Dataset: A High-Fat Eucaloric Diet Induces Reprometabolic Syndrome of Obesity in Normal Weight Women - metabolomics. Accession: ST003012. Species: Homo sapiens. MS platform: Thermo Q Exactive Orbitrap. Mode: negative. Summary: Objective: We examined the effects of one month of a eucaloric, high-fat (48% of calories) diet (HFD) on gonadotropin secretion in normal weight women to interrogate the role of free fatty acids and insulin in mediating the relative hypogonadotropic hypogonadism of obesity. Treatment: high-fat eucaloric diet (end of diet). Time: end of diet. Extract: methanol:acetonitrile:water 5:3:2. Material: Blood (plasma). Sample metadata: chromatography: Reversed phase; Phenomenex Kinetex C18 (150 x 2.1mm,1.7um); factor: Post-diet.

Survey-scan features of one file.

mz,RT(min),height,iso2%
157.036,0.65,1.0e5,-
282.120,0.65,9.6e4,-
107.034,0.65,5.1e4,-
217.048,0.65,4.6e4,-
366.109,0.66,9.7e4,-
381.102,0.66,8.0e4,-
153.016,0.66,7.9e4,-
162.076,0.66,7.6e4,-
132.065,0.66,5.3e4,-
261.059,0.66,5.3e4,-
152.046,0.66,5.1e4,-
247.044,0.66,4.5e4,-
176.092,0.66,4.1e4,-
321.081,0.66,4.0e4,-
168.041,0.66,3.1e4,-
547.170,0.66,2.9e4,-
220.119,0.66,2.0e5,-
196.074,0.66,1.3e5,-
277.074,0.66,1.3e5,-
306.167,0.66,1.2e5,-
340.162,0.66,1.1e5,-
227.104,0.66,5.8e4,-
144.029,0.66,4.4e4,-
138.889,0.66,3.3e4,-
173.092,0.67,2.7e5,-
151.025,0.67,2.1e5,-
199.037,0.67,1.6e5,-
215.041,0.67,8.5e4,-
222.098,0.67,7.1e4,-
136.039,0.67,2.1e4,-
128.070,0.67,3.8e5,-
197.067,0.67,2.6e5,-
279.039,0.67,2.0e5,-
289.068,0.67,1.7e5,-
140.009,0.67,1.5e5,-
157.086,0.67,1.3e5,-
137.023,0.67,1.2e5,-
101.059,0.67,1.1e5,-
328.108,0.67,1.1e5,-
184.058,0.67,1.0e5,-
145.086,0.67,7.9e4,-
134.027,0.67,6.5e4,-
93.033,0.67,6.4e4,-
169.086,0.67,5.2e4,-
153.030,0.67,4.3e4,-
155.070,0.67,3.4e4,-
80.973,0.67,2.7e4,-
245.078,0.68,1.0e5,-
171.102,0.68,8.8e4,-
202.048,0.68,7.4e4,-
198.075,0.68,4.0e4,-
101.932,0.68,3.9e4,-
128.948,0.68,2.4e4,-
100.932,0.69,3.2e5,-
141.016,0.69,2.4e5,-
115.075,0.69,1.8e5,-
381.978,0.69,1.4e5,-
283.994,0.69,1.1e5,-
283.030,0.69,9.6e4,-
285.002,0.69,8.9e4,-
171.047,0.69,8.9e4,-
304.000,0.69,7.1e4,-
116.971,0.69,7.0e4,-
139.000,0.69,5.3e4,-
131.943,0.69,4.6e4,-
205.052,0.69,4.5e4,-
237.015,0.69,4.3e4,-
142.995,0.69,4.1e4,-
313.053,0.69,4.0e4,-
546.041,0.69,3.9e4,-
353.996,0.69,3.1e4,-
176.993,0.69,2.8e4,-
118.968,0.69,2.5e4,-
121.030,0.69,1.7e4,-
143.915,0.69,2.6e5,-
160.935,0.69,1.4e5,-
93.000,0.69,3.8e4,-
236.870,0.69,3.8e4,-
159.938,0.69,3.5e4,-
144.915,0.69,3.5e4,-
294.994,0.69,2.7e4,-
382.956,0.69,2.7e4,-
323.964,0.69,2.5e4,-
128.971,0.69,2.3e4,-
176.075,0.69,2.2e4,-
125.071,0.69,1.8e4,-
282.034,0.69,1.7e4,-
170.079,0.69,1.5e4,-
154.927,0.70,3.2e4,-
116.920,0.70,2.6e4,-
238.913,0.70,2.1e4,-
161.099,0.70,1.8e4,-
132.945,0.70,1.7e4,-
113.925,0.70,1.5e4,-
351.013,0.70,1.4e4,-
403.926,0.71,4.3e4,-
330.034,0.71,2.7e4,-
116.923,0.71,4.7e4,-
136.898,0.71,2.1e4,-
108.995,0.72,3.2e5,-
84.989,0.72,2.0e5,-
85.039,0.72,1.7e5,-
99.005,0.72,1.1e5,-
148.988,0.72,6.9e4,-
74.960,0.72,6.5e4,-
92.927,0.72,6.4e4,-
198.954,0.72,4.1e4,-
197.054,0.72,3.9e4,-
138.986,0.72,3.9e4,-
212.020,0.72,3.8e4,-
133.922,0.72,3.6e4,-
316.890,0.72,2.9e4,-
196.894,0.72,2.9e4,-
79.029,0.72,2.8e4,-
144.974,0.72,2.8e4,-
99.055,0.72,2.6e4,-
118.950,0.72,2.4e4,-
88.976,0.72,2.3e4,-
130.982,0.72,2.3e4,-
222.049,0.72,2.3e4,-
152.970,0.72,2.1e4,-
325.982,0.72,1.9e4,-
119.060,0.72,1.8e4,-
109.995,0.72,1.8e4,-
403.960,0.72,1.7e4,-
96.055,0.72,1.6e4,-
258.921,0.72,1.5e4,-
154.918,0.72,1.4e4,-
145.050,0.72,1.3e4,-
176.043,0.73,6.3e4,-
172.994,0.73,2.7e4,-
115.006,0.73,2.0e4,-
160.061,0.73,4.4e4,-
129.066,0.73,2.8e4,-
187.009,0.73,2.2e4,-
100.925,0.73,2.0e4,-
98.043,0.73,1.6e4,-
81.044,0.73,1.6e4,-
136.990,0.73,1.6e4,-
216.853,0.74,2.5e5,-
96.976,0.74,1.1e5,-
186.973,0.74,3.4e4,-
96.983,0.74,3.2e4,-
76.957,0.74,2.4e4,-
383.988,0.74,2.4e4,-
368.986,0.74,2.3e4,-
218.852,0.74,1.6e4,-
155.058,0.74,1.6e4,-
134.959,0.74,1.6e4,-
369.983,0.74,1.5e4,-
89.013,0.74,1.1e4,-
180.965,0.75,2.0e4,-
92.006,0.75,1.0e4,-
98.954,0.77,2.1e4,-
200.910,0.77,1.2e4,-
177.902,0.77,1.0e4,-
132.922,0.78,2.6e5,-
195.905,0.78,2.6e5,-
294.831,0.78,1.0e5,10
96.976,0.78,8.9e4,-
192.911,0.78,8.9e4,-
234.872,0.78,5.2e4,-
158.978,0.78,4.2e4,-
200.858,0.78,2.9e4,-
210.900,0.78,2.3e4,-
461.965,0.78,1.7e4,-
130.928,0.78,1.6e4,-
273.891,0.78,1.4e4,-
334.798,0.78,1.2e4,-
293.980,0.78,1.2e4,-
234.976,0.78,1.0e4,-
214.859,0.78,2.9e4,-
176.894,0.78,1.8e4,-
337.797,0.78,1.4e4,-
240.871,0.79,9.2e4,-
238.870,0.79,7.0e4,-
217.854,0.79,5.6e4,-
196.902,0.79,5.2e4,-
208.961,0.79,3.3e4,-
340.796,0.79,2.4e4,-
338.795,0.79,2.0e4,-
222.976,0.79,2.0e4,-
292.837,0.79,1.3e4,-
256.866,0.80,1.3e4,-
226.075,0.82,2.6e4,-
145.086,0.83,1.0e4,-
118.926,0.84,2.1e5,-
168.077,0.84,9.4e4,-
174.946,0.84,6.7e4,-
237.871,0.84,6.4e4,-
198.074,0.84,4.6e4,-
239.871,0.84,3.8e4,-
242.873,0.84,3.7e4,-
170.079,0.84,1.7e4,-
134.888,0.84,1.6e4,-
289.068,0.84,1.5e4,-
134.889,0.84,1.4e4,-
160.917,0.84,1.2e4,-
136.033,0.84,1.0e4,-
172.949,0.84,1.0e4,-
